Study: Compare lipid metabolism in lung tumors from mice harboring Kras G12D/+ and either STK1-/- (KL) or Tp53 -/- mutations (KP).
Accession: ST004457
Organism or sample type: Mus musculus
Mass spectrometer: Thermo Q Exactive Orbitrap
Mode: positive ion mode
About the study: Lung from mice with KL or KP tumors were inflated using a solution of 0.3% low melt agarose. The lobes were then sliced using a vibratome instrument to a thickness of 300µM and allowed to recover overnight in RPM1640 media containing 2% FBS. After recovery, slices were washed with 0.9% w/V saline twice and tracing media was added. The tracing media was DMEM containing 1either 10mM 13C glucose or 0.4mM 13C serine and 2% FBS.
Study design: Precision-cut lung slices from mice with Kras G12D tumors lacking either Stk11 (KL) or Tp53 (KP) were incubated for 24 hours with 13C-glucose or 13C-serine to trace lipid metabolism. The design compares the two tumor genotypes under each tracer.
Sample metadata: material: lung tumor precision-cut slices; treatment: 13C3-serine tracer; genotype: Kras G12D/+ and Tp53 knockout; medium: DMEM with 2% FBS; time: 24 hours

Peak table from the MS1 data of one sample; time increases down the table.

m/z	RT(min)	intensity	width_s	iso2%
439.314	7.75	2.3e6	4	-
329.268	7.75	1.8e6	8	-
269.247	7.75	1.3e6	5	-
317.247	7.75	6.9e5	5	-
385.292	7.76	1.3e6	4	-
572.371	7.77	2.2e6	5	6
363.310	7.77	9.9e5	5	-
545.361	7.78	2.4e6	7	5
356.315	7.79	3.9e6	6	3
378.297	7.79	6.4e5	6	-
518.300	7.80	1.0e6	5	-
389.268	7.80	7.8e5	7	-
537.368	7.81	6.8e6	6	4
504.342	7.81	5.4e6	6	3
514.380	7.81	1.4e6	6	-
532.338	7.81	8.7e5	5	-
510.355	7.82	4.8e6	6	4
454.277	7.82	3.9e6	10	3
470.251	7.82	6.8e5	10	10
491.343	7.83	1.9e6	11	-
440.373	7.83	6.7e5	7	-
514.355	7.85	2.0e6	5	-
556.397	7.85	1.3e6	6	-
554.347	7.85	9.2e5	4	-
581.489	7.85	7.3e5	17	-
530.324	7.86	2.5e6	5	5
532.365	7.86	2.4e6	5	7
480.310	7.86	8.9e5	5	-
360.352	7.86	7.7e5	5	-
396.347	7.86	1.0e6	6	-
327.232	7.86	7.2e5	6	-
417.332	7.88	6.5e6	6	3
280.263	7.88	2.7e6	5	-
495.321	7.89	1.0e6	8	-
476.380	7.89	6.6e5	6	-
548.371	7.90	3.9e6	6	4
343.295	7.90	1.6e6	38	-
502.389	7.90	1.2e6	6	-
460.279	7.92	7.4e6	8	-
415.316	7.92	1.5e6	5	-
468.308	7.92	1.2e6	6	7
476.253	7.92	9.2e5	7	-
355.284	7.93	9.8e5	6	-
263.237	7.93	7.0e5	9	-
337.273	7.93	6.2e5	5	-
466.389	7.94	2.5e6	6	5
462.295	7.94	1.7e6	8	-
379.284	7.95	1.2e6	5	-
305.247	7.95	8.9e5	7	-
378.334	7.99	2.2e6	5	-
356.352	7.99	1.4e6	7	-
506.324	7.99	6.9e5	4	-
377.321	8.00	9.3e5	3	-
271.227	8.00	7.8e5	3	-
369.319	8.00	6.9e5	10	-
506.361	8.00	1.4e6	6	-
620.409	8.01	1.5e6	5	6
508.377	8.04	2.0e6	6	4
546.354	8.08	1.9e6	6	4
659.287	8.12	1.3e6	5	7
595.505	8.16	1.3e6	14	7
504.307	8.18	1.0e6	6	8
622.409	8.20	1.2e6	7	7
597.484	8.21	7.3e5	6	-
690.639	8.24	1.1e6	7	11
562.327	8.30	1.2e6	7	7
729.648	8.31	7.5e6	5	11
707.666	8.31	4.0e6	5	11
1047.735	8.31	1.4e6	4	20
733.606	8.35	1.5e6	5	10
715.583	8.36	2.4e6	4	10
963.641	8.41	5.2e6	5	22
504.306	8.41	4.5e6	6	7
611.499	8.41	2.7e6	5	8
985.623	8.41	1.7e6	5	20
633.481	8.41	1.2e6	6	-
504.405	8.41	1.0e6	6	6
680.450	8.41	1.2e6	5	8
523.324	8.42	2.1e6	6	4
526.288	8.43	6.7e5	9	10
683.543	8.46	7.8e5	4	10
550.387	8.49	1.7e6	6	5
563.551	8.50	1.1e6	4	8
716.531	8.51	7.7e5	6	13
543.419	8.56	2.2e6	5	5
678.471	8.60	1.2e6	15	8
570.400	8.62	6.4e5	6	7
849.694	8.72	2.2e6	6	16
673.589	8.72	8.9e5	6	12
825.695	8.73	2.4e6	6	15
899.710	8.73	1.4e6	6	19
563.515	8.73	8.6e5	6	8
603.507	8.73	6.6e5	4	12
527.478	8.76	1.8e6	5	8
565.400	8.78	2.9e6	6	4
530.358	8.78	1.3e6	5	3
821.742	8.80	2.7e6	28	-
538.387	8.80	1.2e6	5	5
508.412	8.80	1.0e6	5	-
542.412	8.80	9.1e5	5	-
628.194	8.80	7.2e5	5	32
576.402	8.81	6.9e5	5	7
510.391	8.82	4.3e6	5	5
511.283	8.82	6.3e5	6	-
822.746	8.83	7.7e5	28	-
896.761	8.86	7.0e5	26	-
501.371	8.88	2.8e6	6	5
523.353	8.88	9.9e5	5	-
931.651	8.89	6.5e5	5	-
851.646	8.96	1.2e6	4	27
612.504	8.96	1.1e6	5	23
629.509	8.97	7.1e6	6	7
595.503	8.97	1.9e6	6	9
611.498	8.97	1.7e6	6	-
845.567	8.97	7.0e5	5	36
587.475	8.99	2.1e6	5	9
720.516	8.99	6.6e5	6	11
925.520	9.10	1.3e6	5	16
947.502	9.10	6.5e5	5	16
655.584	9.14	2.4e6	4	10
760.515	9.17	1.1e6	4	-
755.560	9.18	2.0e6	4	10
738.533	9.18	1.1e6	5	11
1123.851	9.22	1.2e6	4	37
629.509	9.23	7.0e5	6	-
845.568	9.23	6.4e5	5	37
791.562	9.23	6.3e5	39	-
552.402	9.25	3.0e6	5	-
790.558	9.25	1.3e6	37	-
532.435	9.25	1.1e6	6	8
601.491	9.28	2.0e6	5	-
635.496	9.28	2.0e6	5	9
595.504	9.28	1.2e6	7	8
948.330	9.33	2.2e6	5	12
862.624	9.33	1.3e6	6	22
657.234	9.39	2.4e6	6	7
927.459	9.39	7.5e5	7	-
628.433	9.40	1.5e6	5	7
905.477	9.40	1.2e6	6	-
578.418	9.40	8.2e5	6	8
1153.720	9.40	7.4e5	6	30
598.431	9.42	7.2e5	5	6
775.616	9.44	6.4e5	29	-
695.629	9.44	2.9e6	5	11
772.548	9.49	1.3e6	5	10
927.535	9.51	6.4e5	5	15
595.504	9.51	3.3e6	5	7
635.496	9.51	1.7e6	5	10
508.436	9.53	7.5e6	6	6
702.213	9.55	7.2e5	5	34
592.460	9.60	7.7e5	5	-
925.520	9.62	1.6e6	5	-
947.501	9.62	6.8e5	5	-
604.433	9.69	2.8e6	6	7
744.517	9.71	9.3e5	6	-
671.644	9.74	7.1e6	4	11
721.645	9.74	8.5e5	5	9
562.386	9.75	7.4e5	6	12
748.548	9.78	5.8e6	6	7
827.707	9.81	1.0e6	5	16
799.677	9.81	7.1e5	6	20
826.616	9.82	6.9e5	4	16
606.476	9.83	3.4e6	5	8
803.543	9.83	1.3e6	4	16
744.517	9.86	8.4e5	8	-
825.693	9.91	2.2e6	55	-
974.728	9.92	8.5e5	50	-
673.589	9.93	9.6e5	32	15
746.532	9.95	9.1e5	25	-
865.667	9.95	7.9e5	45	-
597.520	9.96	1.3e6	5	7
689.436	9.96	7.7e5	4	10
610.407	9.98	6.8e5	14	-
576.465	9.99	8.3e5	5	-
949.517	9.99	6.2e5	5	-
927.535	9.99	1.7e6	6	17
606.449	10.01	1.3e6	5	8
854.939	10.02	6.4e5	4	-
832.958	10.03	3.3e6	6	-
1686.891	10.03	1.1e6	5	39
827.707	10.04	4.1e6	3	13
512.197	10.04	3.7e6	5	3
860.313	10.04	2.7e6	5	11
1664.910	10.04	8.9e5	6	49
799.676	10.04	7.7e5	5	15
1153.719	10.05	2.0e6	6	24
759.929	10.09	3.0e6	6	-
722.532	10.09	2.3e6	5	9
773.551	10.09	7.3e5	12	-
844.614	10.09	7.1e5	7	27
862.624	10.10	5.4e6	6	21
1540.833	10.10	2.0e6	6	51
1518.851	10.10	2.0e6	6	45
1065.703	10.10	1.7e6	6	30
851.699	10.10	6.9e5	47	-
781.911	10.11	7.7e5	6	-
580.433	10.12	4.2e6	5	5
710.496	10.12	7.5e5	7	-
668.633	10.12	1.7e6	40	13
774.564	10.13	2.1e6	10	12
